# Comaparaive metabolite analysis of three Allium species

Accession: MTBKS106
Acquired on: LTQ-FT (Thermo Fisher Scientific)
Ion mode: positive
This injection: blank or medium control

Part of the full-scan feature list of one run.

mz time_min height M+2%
612.176 38.91 1.9e4 -
555.183 38.91 1.3e4 -
378.044 38.91 9.3e3 -
563.055 38.94 2.1e4 -
595.154 38.94 1.5e4 -
378.029 38.97 1.9e4 -
269.810 38.97 1.8e4 -
376.042 39.00 5.2e4 -
142.097 39.00 1.9e4 -
318.093 39.00 1.3e4 -
227.983 39.00 1.2e4 -
338.109 39.03 2.5e4 -
482.153 39.03 1.7e4 -
810.844 39.03 1.6e4 -
343.266 39.03 1.6e4 -
304.634 39.03 9.2e3 -
380.024 39.03 9.1e3 -
810.883 39.06 3.2e4 -
376.032 39.06 2.7e4 -
539.620 39.06 2.4e4 -
253.086 39.06 2.1e4 -
611.179 39.06 1.7e4 -
470.357 39.09 3.0e4 -
539.146 39.09 2.5e4 -
558.586 39.12 3.4e4 -
540.605 39.12 2.1e4 -
668.175 39.15 1.7e4 -
315.089 39.18 4.7e4 -
249.206 39.18 3.7e4 -
264.090 39.18 2.9e4 -
463.138 39.18 2.2e4 -
359.745 39.18 1.9e4 -
315.081 39.18 1.1e4 -
464.130 39.21 6.2e4 -
818.413 39.21 1.8e4 -
538.156 39.24 1.8e4 -
519.139 39.35 3.1e4 -
613.175 39.35 1.8e4 -
391.109 39.41 6.2e4 -
465.127 39.41 5.7e4 -
